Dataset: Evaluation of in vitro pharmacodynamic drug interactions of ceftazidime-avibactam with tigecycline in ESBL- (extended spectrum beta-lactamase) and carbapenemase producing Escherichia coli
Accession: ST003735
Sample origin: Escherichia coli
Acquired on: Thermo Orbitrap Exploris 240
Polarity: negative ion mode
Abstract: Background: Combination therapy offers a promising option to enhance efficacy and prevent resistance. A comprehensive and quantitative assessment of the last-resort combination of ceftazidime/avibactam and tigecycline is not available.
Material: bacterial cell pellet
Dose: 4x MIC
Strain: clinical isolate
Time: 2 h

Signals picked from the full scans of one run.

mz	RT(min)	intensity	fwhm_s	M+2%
282.0077	10.15	1.0e5	6	-
159.0791	10.15	8.6e4	17	-
167.9982	10.15	6.2e4	11	-
239.0741	10.16	8.9e5	6	-
190.0456	10.16	7.3e5	8	-
154.0623	10.16	1.2e5	23	-
73.0295	10.17	3.9e5	6	-
166.0011	10.17	1.7e5	9	-
354.0521	10.17	7.0e4	9	-
278.0006	10.18	1.0e5	36	-
61.0181	10.19	1.9e6	3	-
266.0706	10.24	8.4e4	11	-
259.1300	10.24	7.4e4	6	-
61.0181	10.25	2.0e6	3	-
73.0296	10.27	3.9e5	19	-
232.9248	10.30	9.3e4	89	-
321.0497	10.30	8.7e4	8	-
136.8634	10.30	6.5e4	13	-
61.0181	10.36	2.0e6	2	-
61.0181	10.38	2.0e6	2	-
377.0923	10.38	1.1e5	69	-
179.0383	10.40	1.3e5	31	-
155.0019	10.41	3.4e5	22	-
141.0134	10.44	7.0e4	11	-
61.0181	10.45	2.0e6	9	-
141.0206	10.46	6.8e4	9	-
237.0617	10.46	6.3e4	21	-
61.0182	10.48	2.0e6	3	-
132.8680	10.48	2.9e5	12	-
259.1301	10.50	7.3e4	6	-
256.1304	10.51	5.8e5	6	-
131.0351	10.52	2.1e5	6	-
61.0181	10.54	1.9e6	3	-
61.0181	10.56	2.0e6	2	-
146.9661	10.57	2.3e6	4	-
155.0019	10.58	3.6e5	7	-
73.0295	10.59	4.0e5	7	-
179.0383	10.60	1.3e5	5	-
155.0019	10.62	3.9e5	8	-
61.0181	10.63	2.0e6	7	-
245.1144	10.66	2.5e5	6	-
132.8680	10.66	2.3e5	9	-
61.0181	10.68	1.9e6	3	-
60.0198	10.68	7.2e4	8	-
173.0820	10.68	6.6e4	22	-
61.0181	10.73	2.0e6	3	-
141.0203	10.73	1.3e5	11	-
131.0351	10.75	2.0e5	3	-
134.8948	10.76	2.4e5	16	-
131.0351	10.82	3.0e5	4	-
116.9287	10.82	2.9e5	4	-
61.0181	10.84	2.0e6	11	-
243.0276	10.85	2.4e5	6	-
116.9726	10.85	9.2e4	26	-
155.0019	10.86	4.1e5	6	-
61.0181	10.92	1.9e6	3	-
106.0412	10.92	8.1e4	3	-
410.5640	10.93	1.4e5	6	-
276.0232	10.96	3.5e5	81	-
245.1143	10.97	1.7e6	5	1
288.1202	10.98	5.7e5	6	-
278.0186	10.98	1.5e5	78	-
131.0351	10.99	3.8e5	12	-
132.8680	10.99	2.9e5	25	-
136.8634	10.99	7.4e4	39	-
249.0552	11.02	8.8e5	7	4
73.0295	11.02	4.3e5	8	-
83.0252	11.02	3.2e5	4	-
128.0355	11.02	6.7e4	10	-
61.0181	11.03	2.1e6	7	-
271.0371	11.03	1.1e5	7	-
155.0019	11.06	4.3e5	15	-
131.0351	11.07	3.2e5	5	-
61.0181	11.12	2.0e6	2	-
179.0383	11.17	1.4e5	34	-
61.0181	11.18	2.1e6	7	-
268.0862	11.22	7.7e4	6	-
83.0251	11.23	3.4e5	34	-
350.0408	11.23	7.3e4	11	-
448.0178	11.23	7.0e4	5	-
366.0147	11.23	6.3e4	11	-
410.0620	11.24	1.1e5	10	-
635.1420	11.25	2.5e5	7	-
134.8948	11.26	1.2e6	4	-
155.0019	11.26	5.0e5	11	-
89.0245	11.26	3.8e5	34	-
65.0146	11.26	1.7e5	102	-
657.1243	11.26	9.7e4	8	-
328.0587	11.27	1.1e6	9	4
406.0023	11.27	3.2e5	4	8
344.0327	11.27	2.9e5	9	14
272.0889	11.27	2.8e5	6	-
613.1599	11.27	2.3e5	4	-
288.0662	11.27	1.2e5	5	-
76.5199	11.27	8.1e4	6	-
347.0530	11.27	6.6e4	7	-
332.1465	11.27	6.5e4	4	-
651.1163	11.27	6.5e4	7	-
673.0988	11.27	6.3e4	5	-
245.1143	11.28	7.2e5	5	-
307.0746	11.28	3.0e5	6	-
653.1392	11.28	2.4e5	6	-
428.0592	11.28	2.0e5	9	-
675.1210	11.28	9.4e4	7	-
391.0546	11.28	6.3e4	9	-
306.1515	11.30	1.2e5	4	-
444.0332	11.30	6.3e4	7	-
155.0018	11.31	5.1e5	9	-
179.0382	11.31	1.8e5	27	-
61.0205	11.31	6.9e4	3	-
73.0295	11.32	4.7e5	20	-
167.8777	11.33	6.6e5	6	-
169.8773	11.33	6.5e5	6	-
158.9119	11.33	2.9e5	4	-
160.9116	11.33	2.6e5	4	-
169.8748	11.33	1.9e5	6	-
171.8744	11.34	1.7e5	6	-
123.9022	11.35	1.5e5	258	-
272.8832	11.35	1.5e5	7	-
245.0599	11.35	1.1e5	6	-
250.9816	11.35	9.9e4	8	-
110.9853	11.35	9.3e4	8	-
146.9660	11.36	1.2e6	7	-
313.9310	11.36	7.0e4	8	-
119.9471	11.36	6.4e4	6	-
208.9347	11.37	1.5e5	83	-
235.9537	11.37	8.5e4	18	-
210.9317	11.37	6.9e4	8	-
262.0180	11.39	6.9e4	4	-
116.9286	11.42	5.0e5	8	-
155.0018	11.45	5.0e5	7	-
662.6028	11.45	3.7e5	4	-
177.0405	11.45	3.0e5	7	-
744.1043	11.45	2.5e5	6	-
760.0783	11.45	8.0e4	7	-
601.0778	11.45	7.6e4	4	-
159.9393	11.45	6.5e4	20	-
136.8917	11.46	5.4e5	5	-
73.0295	11.46	4.6e5	19	-
158.9392	11.46	4.2e5	58	4
150.0593	11.46	3.3e5	3	-
73.5676	11.46	3.1e5	5	-
406.0021	11.46	1.3e5	4	20
698.0776	11.46	7.7e4	7	39
684.0831	11.46	7.6e4	7	-
457.1053	11.47	1.4e5	7	-
159.0299	11.47	8.3e4	7	-
306.0402	11.47	6.8e4	5	-
134.0474	11.48	1.0e5	115	-
151.0367	11.48	6.6e4	6	-
121.0296	11.49	1.4e5	46	-
814.1708	11.49	1.3e5	6	-
151.0588	11.49	1.2e5	2	-
217.0830	11.49	1.2e5	6	-
151.0583	11.49	9.1e4	4	-
735.1093	11.49	7.8e4	6	-
403.5561	11.50	2.0e6	7	-
133.0522	11.50	8.8e5	3	-
245.1143	11.50	2.6e5	9	-
183.9708	11.50	1.4e5	6	-
100.9337	11.50	9.0e4	11	-
808.1177	11.50	8.7e4	7	-
836.1530	11.50	8.7e4	6	-
414.5470	11.50	7.8e4	7	-
250.9879	11.51	8.6e5	7	-
133.0144	11.51	3.3e5	16	-
191.0198	11.51	1.8e5	7	-
205.9947	11.51	1.6e5	6	-
245.9711	11.51	1.4e5	7	-
152.0597	11.51	1.3e5	5	-
128.0354	11.51	1.2e5	7	-
188.9844	11.51	1.1e5	4	-
232.9774	11.51	9.7e4	6	-
251.9881	11.51	9.6e4	6	-
133.9919	11.51	9.1e4	16	-
176.8435	11.51	8.4e4	41	-
205.0354	11.51	6.6e4	12	-
150.0594	11.52	8.9e5	4	-
187.9842	11.52	8.8e5	6	-
106.0695	11.52	4.9e5	4	-
173.0446	11.52	3.6e5	4	-
320.0978	11.52	1.8e5	4	-
341.0886	11.52	1.3e5	4	-
169.9737	11.52	1.1e5	6	-
134.8663	11.52	8.1e4	11	-
218.9423	11.52	6.6e4	11	-
325.1146	11.53	5.7e5	4	-
347.0968	11.53	1.8e5	4	-
233.0657	11.53	1.4e5	6	-
363.0707	11.53	1.2e5	4	-
102.0561	11.53	8.5e4	8	-
255.0477	11.53	8.3e4	7	-
385.0528	11.53	7.7e4	4	-
369.0788	11.53	7.6e4	4	-
136.0437	11.54	1.8e6	3	-
236.0403	11.54	3.0e5	7	-
475.2347	11.54	1.5e5	8	-
61.0181	11.55	2.1e6	4	-
106.0412	11.55	7.0e4	4	-
310.0957	11.56	2.5e5	4	-
304.9791	11.56	9.0e4	24	-
178.8432	11.56	8.3e4	31	-
260.0076	11.57	6.4e4	15	-
332.0778	11.57	6.2e4	5	-
165.0194	11.58	3.9e5	24	-
102.0383	11.58	7.9e4	14	-
237.9529	11.58	7.5e4	30	-
132.0304	11.59	7.1e5	3	-
155.0019	11.59	5.1e5	4	-
103.0038	11.59	8.2e4	22	-
180.9909	11.60	2.5e5	5	-
311.0506	11.60	1.1e5	6	-
218.0468	11.60	9.8e4	9	-
291.0632	11.60	9.7e4	7	-
317.0586	11.60	7.7e4	7	-
356.1720	11.60	7.5e4	22	-
161.9138	11.60	6.9e4	21	-
339.0407	11.60	6.4e4	7	-
134.8948	11.61	2.0e6	21	-
295.0765	11.61	6.0e5	6	-
136.8918	11.61	5.9e5	18	-
91.0505	11.61	2.9e5	7	-
135.0404	11.61	2.9e5	7	-
235.9690	11.61	2.0e5	5	-
271.0936	11.61	1.1e5	7	-
192.9115	11.61	1.1e5	17	-
145.9827	11.61	8.9e4	6	-
178.8405	11.61	6.3e4	26	-
194.9059	11.62	2.1e6	16	-
221.0213	11.63	5.2e5	11	-
240.0288	11.64	9.8e4	13	-
274.1046	11.64	9.6e4	7	-
256.0027	11.64	7.3e4	11	-
116.9287	11.66	5.2e5	5	-
251.9846	11.66	1.7e5	12	-
61.0181	11.68	2.0e6	3	-
61.0181	11.72	2.0e6	3	-
146.9661	11.73	6.8e5	6	-
231.0987	11.74	2.2e6	6	1
323.0288	11.74	1.5e6	7	2
243.0623	11.74	1.7e5	7	-
61.0183	11.75	2.1e6	2	-
235.9537	11.75	1.1e5	19	-
61.0182	11.76	1.9e6	3	-
116.9286	11.76	5.5e5	11	-
239.0674	11.76	1.1e5	6	-
279.0599	11.76	1.0e5	6	-
326.0917	11.76	7.7e4	9	-
134.8948	11.77	1.2e6	3	-
61.0181	11.78	2.0e6	3	-
83.0251	11.79	3.5e5	4	-
65.0146	11.79	1.8e5	16	-
232.9248	11.79	6.3e4	18	-
188.0566	11.82	1.8e5	9	-
61.0181	11.83	2.0e6	3	-
117.0194	11.83	1.3e6	3	-
83.0252	11.83	3.2e5	5	-
117.9288	11.84	6.4e4	98	-
73.0295	11.85	7.3e5	3	-
196.9944	11.85	7.7e4	14	-
174.0409	11.88	2.6e5	6	-
73.0295	11.89	1.8e6	3	-
145.0507	11.90	1.1e5	9	-
117.0016	11.90	1.0e5	3	-
336.0431	11.90	6.8e4	5	-
117.0363	11.91	1.3e5	3	-
117.0157	11.91	7.2e4	7	-
117.0161	11.92	1.6e5	9	-
134.8948	11.93	7.4e5	4	-
117.0375	11.93	1.5e5	4	-
61.0182	11.94	2.0e6	5	-
106.0412	11.94	1.3e5	2	-
61.0181	11.97	2.1e6	3	-
146.9661	11.97	1.9e6	15	-
216.9447	11.98	6.3e5	8	-
221.0044	11.98	9.6e4	11	-
201.9970	12.00	8.6e5	8	-
257.0280	12.00	5.8e5	6	-
279.0098	12.00	1.5e5	6	-
99.0088	12.01	9.3e5	7	-
171.0066	12.01	2.1e5	6	-
273.0019	12.01	1.5e5	5	-
199.0225	12.01	1.4e5	8	-
300.9918	12.01	1.4e5	6	-
316.9658	12.01	1.4e5	6	-
214.9875	12.01	8.8e4	6	-
236.9783	12.01	7.9e4	11	-
217.9447	12.01	7.6e4	6	-
294.9837	12.02	9.6e4	6	-
61.0181	12.04	2.1e6	4	-
229.0120	12.05	1.7e5	6	-
61.0183	12.06	2.0e6	4	-
155.0019	12.10	5.4e5	33	-
61.0181	12.11	1.9e6	4	-
606.0742	12.11	3.5e5	5	5
116.9287	12.12	5.2e5	10	-
61.0182	12.13	2.0e6	3	-
131.0351	12.16	2.3e5	13	-
65.0146	12.16	1.7e5	9	-
116.9726	12.17	7.5e4	23	-
146.9661	12.19	1.8e6	13	-
83.0251	12.19	3.5e5	8	-
196.9944	12.19	1.0e5	23	-
243.0987	12.20	1.4e5	5	-
306.0498	12.21	1.6e5	8	-
172.9580	12.22	2.4e5	25	-
155.0019	12.24	5.4e5	8	-
61.0182	12.25	1.9e6	3	-
73.0295	12.26	5.2e5	6	-
179.0383	12.26	1.5e5	42	-
247.0937	12.28	8.5e4	6	-
232.9248	12.30	7.1e4	26	-
61.0181	12.31	2.0e6	5	-
119.9471	12.31	1.0e5	25	-
155.0019	12.32	5.0e5	2	-
134.8948	12.33	6.2e5	11	-
116.9286	12.34	4.7e5	13	-
132.8680	12.36	2.3e5	8	-
250.9817	12.36	1.4e5	24	-
106.0412	12.36	1.1e5	3	-
324.5293	12.36	1.0e5	4	-
562.0478	12.36	8.8e4	5	-
91.0302	12.36	7.8e4	103	-
788.0894	12.36	6.4e4	8	-
155.0019	12.37	5.2e5	7	-
393.5420	12.37	2.8e5	8	-
134.8649	12.37	1.2e5	27	-
278.0006	12.37	1.1e5	24	-
401.5290	12.37	8.4e4	8	-
766.1072	12.38	1.5e5	11	9
273.1205	12.39	2.7e5	6	-
383.5484	12.39	1.1e5	8	-
229.0831	12.39	1.0e5	6	-
286.9120	12.40	8.1e4	25	-
96.9697	12.42	6.8e5	2	-
117.0195	12.42	3.7e5	35	-
208.9347	12.42	2.2e5	25	-
210.9318	12.42	9.6e4	25	-
313.9311	12.43	1.5e5	25	-
235.9537	12.43	1.5e5	15	-
61.0205	12.43	6.9e4	7	-
134.8948	12.44	8.7e5	7	-
236.9529	12.44	5.4e5	26	-
78.9591	12.44	3.7e5	2	-
147.0300	12.44	1.6e5	4	-
196.9017	12.44	9.6e4	5	-
272.8833	12.45	1.0e6	3	-
195.9060	12.45	8.1e5	3	-
192.9115	12.45	2.3e5	3	-
273.8833	12.45	2.0e5	3	-
350.8611	12.45	1.2e5	3	-
314.9305	12.45	8.9e4	31	-
160.0253	12.45	7.8e4	3	-
274.8801	12.45	7.5e4	3	-
274.8724	12.46	5.4e5	12	-
83.0251	12.46	4.0e5	19	-
182.9971	12.46	2.1e5	13	-
65.0146	12.46	1.9e5	48	-
106.0412	12.46	1.9e5	3	-
275.8723	12.46	9.6e4	4	-
240.8429	12.46	6.8e4	3	-
61.0181	12.47	2.0e6	4	-
134.8951	12.47	4.5e5	3	-
178.8845	12.49	9.6e5	9	-
232.9025	12.49	1.3e5	13	-
198.9835	12.49	8.5e4	13	-
78.9591	12.50	1.7e6	11	-
197.8952	12.50	1.1e6	9	2
73.0296	12.50	4.6e5	4	-
194.9007	12.50	4.4e5	10	-
216.9286	12.50	3.4e5	13	-
412.8829	12.50	2.7e5	8	-
178.9729	12.50	2.4e5	17	-
278.9498	12.50	1.5e5	8	-
330.8796	12.50	1.4e5	11	-
158.9256	12.50	8.8e4	8	-
98.9739	12.50	8.1e4	10	-
532.8413	12.50	8.0e4	10	-
214.9692	12.50	7.3e4	20	-
292.9236	12.51	5.5e5	6	-
254.9135	12.51	3.6e5	10	-
231.0988	12.51	3.2e5	6	-
213.0882	12.51	1.5e5	6	-
334.8800	12.51	1.5e5	8	-
198.9181	12.51	1.4e5	13	-
184.9859	12.51	1.3e5	11	-
314.8804	12.51	9.8e4	11	-
329.0758	12.51	7.9e4	6	-
61.0181	12.52	2.1e6	6	-
174.9471	12.52	6.2e5	7	-
314.9056	12.52	4.1e5	11	-
428.8567	12.52	1.3e5	9	-
296.8203	12.52	1.2e5	7	8
179.8847	12.52	9.9e4	8	-
152.9865	12.53	3.1e5	6	-
196.9020	12.53	7.3e4	8	-
236.9029	12.54	1.4e5	10	-
166.9753	12.55	1.2e5	6	-
434.8647	12.55	1.1e5	13	-
207.9923	12.55	8.2e4	11	-
